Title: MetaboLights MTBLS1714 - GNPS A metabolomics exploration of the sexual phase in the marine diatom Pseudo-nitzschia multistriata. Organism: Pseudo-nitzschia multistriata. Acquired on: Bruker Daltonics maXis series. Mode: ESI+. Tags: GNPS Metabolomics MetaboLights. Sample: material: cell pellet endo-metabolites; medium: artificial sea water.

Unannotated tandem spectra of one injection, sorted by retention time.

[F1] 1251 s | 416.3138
<peaks>
110.096=32
138.091=115
414.329=32
416.314=999
</peaks>

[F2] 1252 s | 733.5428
<peaks>
226.951=54
393.297=413
394.301=102
733.542=999
</peaks>

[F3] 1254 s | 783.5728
<peaks>
393.297=999
394.301=219
413.266=465
414.269=142
</peaks>

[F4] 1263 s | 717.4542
<peaks>
85.029=17
91.054=16
97.029=18
469.277=31
489.245=63
490.250=17
717.455=999
</peaks>

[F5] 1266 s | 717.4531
<peaks>
469.279=28
489.246=64
717.456=999
</peaks>

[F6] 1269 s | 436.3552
<peaks>
435.345=34
435.379=72
436.355=999
</peaks>

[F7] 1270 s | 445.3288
<peaks>
193.082=16
443.335=81
445.329=999
</peaks>

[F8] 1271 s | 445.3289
<peaks>
443.336=115
445.329=999
</peaks>

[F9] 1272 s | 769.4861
<peaks>
79.054=18
91.054=13
93.070=16
226.952=30
491.261=49
492.266=16
519.293=27
769.486=999
</peaks>

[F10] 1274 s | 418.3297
<peaks>
69.070=11
97.065=10
123.042=10
140.107=219
141.111=23
418.330=999
</peaks>

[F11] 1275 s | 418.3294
<peaks>
69.070=24
123.042=10
140.107=254
141.111=21
418.329=999
</peaks>

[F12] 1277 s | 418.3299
<peaks>
69.070=19
123.042=14
140.107=251
141.110=21
418.330=999
</peaks>

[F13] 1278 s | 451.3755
<peaks>
124.087=29
341.136=157
342.139=21
395.218=13
411.325=13
449.337=13
449.360=19
449.396=17
451.376=999
</peaks>

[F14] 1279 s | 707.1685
<peaks>
427.111=64
707.168=999
</peaks>

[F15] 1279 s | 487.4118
<peaks>
124.087=20
375.209=8
485.360=42
485.396=151
487.412=999
</peaks>

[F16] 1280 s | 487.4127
<peaks>
375.209=9
485.360=28
485.396=108
487.412=999
</peaks>

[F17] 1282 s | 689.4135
<peaks>
379.090=403
380.093=82
411.116=999
412.119=221
689.412=118
</peaks>

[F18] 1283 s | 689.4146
<peaks>
379.090=532
380.094=108
411.117=999
412.120=211
689.413=105
</peaks>

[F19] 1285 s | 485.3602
<peaks>
208.058=359
485.361=999
</peaks>

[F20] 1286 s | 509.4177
<peaks>
123.042=42
142.939=83
230.041=128
235.131=54
507.403=57
507.436=43
509.417=999
</peaks>

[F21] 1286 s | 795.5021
<peaks>
491.260=56
793.486=66
795.501=999
</peaks>

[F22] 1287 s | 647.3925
<peaks>
232.908=45
645.505=103
647.392=999
</peaks>

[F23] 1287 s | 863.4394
<peaks>
83.049=23
147.117=24
181.026=223
182.029=9
479.231=14
549.273=12
795.501=73
796.504=27
847.406=28
848.409=11
863.439=999
</peaks>

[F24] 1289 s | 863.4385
<peaks>
83.049=15
98.985=9
147.117=18
181.026=215
182.029=12
409.175=9
479.233=14
795.503=198
796.505=113
797.510=29
847.407=24
848.410=14
861.478=15
863.439=999
</peaks>

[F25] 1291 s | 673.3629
<peaks>
671.525=24
673.363=999
</peaks>

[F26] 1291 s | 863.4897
<peaks>
181.026=46
795.502=999
796.505=475
797.508=127
</peaks>

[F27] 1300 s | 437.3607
<peaks>
435.381=52
437.361=999
</peaks>

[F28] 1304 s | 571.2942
<peaks>
569.445=128
571.294=999
</peaks>

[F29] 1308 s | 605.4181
<peaks>
123.041=64
603.457=113
603.496=59
605.418=999
</peaks>

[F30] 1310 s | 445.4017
<peaks>
443.334=350
443.385=250
445.402=999
</peaks>

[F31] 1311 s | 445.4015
<peaks>
168.138=48
443.334=352
443.387=335
445.401=999
</peaks>

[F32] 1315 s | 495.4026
<peaks>
158.964=36
226.951=64
493.387=42
495.401=999
</peaks>

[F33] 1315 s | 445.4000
<peaks>
193.083=39
443.335=266
443.386=307
445.401=999
</peaks>

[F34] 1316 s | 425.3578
<peaks>
423.345=263
423.382=53
425.360=999
</peaks>

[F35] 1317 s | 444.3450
<peaks>
110.096=33
138.092=129
444.344=999
</peaks>

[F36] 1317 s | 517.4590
<peaks>
459.417=144
460.420=45
463.281=419
464.285=89
515.407=84
515.443=346
517.458=999
</peaks>

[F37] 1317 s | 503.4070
<peaks>
124.086=39
247.131=41
389.208=73
501.377=128
501.428=631
503.407=999
</peaks>

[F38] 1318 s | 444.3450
<peaks>
69.070=19
110.096=48
138.092=80
168.138=71
444.345=999
</peaks>

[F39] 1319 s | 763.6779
<peaks>
393.334=999
394.337=228
761.574=109
</peaks>

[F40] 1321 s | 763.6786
<peaks>
393.334=999
394.337=296
631.432=52
761.574=375
</peaks>

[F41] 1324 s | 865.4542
<peaks>
181.026=60
437.359=19
451.378=33
797.519=33
798.517=25
865.454=999
</peaks>

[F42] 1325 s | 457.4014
<peaks>
455.349=24
455.382=45
457.401=999
</peaks>

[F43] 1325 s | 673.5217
<peaks>
122.097=254
123.092=183
124.087=430
495.267=30
673.522=999
</peaks>

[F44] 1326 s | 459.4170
<peaks>
457.351=41
457.402=140
459.417=999
</peaks>

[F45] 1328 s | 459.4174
<peaks>
160.050=12
457.351=41
457.401=135
459.417=999
</peaks>

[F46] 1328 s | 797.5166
<peaks>
67.055=12
97.028=12
495.292=47
496.296=13
543.293=17
797.517=999
</peaks>

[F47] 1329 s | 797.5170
<peaks>
97.029=15
265.963=12
495.294=62
496.296=17
543.293=18
797.518=999
</peaks>

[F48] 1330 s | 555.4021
<peaks>
255.121=30
553.479=39
555.402=999
</peaks>

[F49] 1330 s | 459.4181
<peaks>
160.050=48
457.351=70
457.402=177
459.417=999
</peaks>

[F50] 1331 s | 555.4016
<peaks>
271.167=53
285.241=40
327.191=32
553.478=36
555.401=999
</peaks>

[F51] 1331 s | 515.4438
<peaks>
193.120=724
194.123=64
237.110=250
513.427=126
515.443=999
</peaks>

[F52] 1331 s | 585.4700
<peaks>
529.459=18
583.425=25
583.470=32
585.471=999
</peaks>

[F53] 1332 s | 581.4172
<peaks>
311.258=27
581.417=999
</peaks>

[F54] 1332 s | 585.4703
<peaks>
583.424=13
583.470=22
585.470=999
</peaks>

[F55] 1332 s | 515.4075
<peaks>
193.120=999
194.123=97
237.110=339
513.427=95
515.407=73
</peaks>

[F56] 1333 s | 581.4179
<peaks>
89.060=35
133.086=31
311.257=40
327.194=41
581.417=999
</peaks>

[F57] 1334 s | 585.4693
<peaks>
583.424=21
583.467=21
585.469=999
</peaks>

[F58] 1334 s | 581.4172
<peaks>
89.060=44
581.417=999
</peaks>

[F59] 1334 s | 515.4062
<peaks>
193.120=999
194.124=112
237.110=288
513.426=244
515.407=114
</peaks>

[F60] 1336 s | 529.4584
<peaks>
293.126=125
527.443=345
529.459=999
</peaks>

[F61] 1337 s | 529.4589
<peaks>
293.126=84
311.139=13
527.409=12
527.444=158
529.459=999
</peaks>

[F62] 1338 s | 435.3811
<peaks>
433.364=52
435.380=999
</peaks>

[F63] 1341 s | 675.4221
<peaks>
673.539=33
675.422=999
</peaks>

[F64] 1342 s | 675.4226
<peaks>
674.538=32
675.422=999
675.514=32
</peaks>

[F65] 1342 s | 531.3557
<peaks>
275.116=84
293.126=636
294.130=112
311.137=84
529.421=42
529.459=999
531.356=414
</peaks>

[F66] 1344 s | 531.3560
<peaks>
293.127=264
294.130=63
311.137=52
529.459=999
531.356=175
</peaks>

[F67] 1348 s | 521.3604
<peaks>
335.165=46
391.225=568
392.230=193
417.277=43
432.300=999
433.304=305
519.439=130
519.475=133
</peaks>

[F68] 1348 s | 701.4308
<peaks>
226.952=74
601.341=31
629.335=73
630.339=21
633.449=48
634.450=26
701.429=999
</peaks>

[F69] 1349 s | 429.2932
<peaks>
90.977=106
158.965=129
226.952=147
324.246=474
325.250=117
393.317=999
394.319=215
</peaks>

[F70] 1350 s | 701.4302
<peaks>
90.977=46
226.951=167
601.342=41
629.336=68
630.340=34
633.448=66
634.450=35
699.552=35
701.430=999
</peaks>

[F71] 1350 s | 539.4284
<peaks>
265.964=49
537.445=46
539.429=999
</peaks>

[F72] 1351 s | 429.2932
<peaks>
90.977=60
158.965=77
226.952=85
324.246=605
325.251=150
393.317=999
394.320=249
</peaks>

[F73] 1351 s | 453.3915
<peaks>
69.070=12
105.047=14
303.272=59
304.275=9
407.312=10
451.375=13
451.412=117
453.391=999
</peaks>

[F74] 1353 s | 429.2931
<peaks>
90.977=48
158.964=58
226.952=75
324.246=531
325.251=110
393.316=999
394.320=244
</peaks>
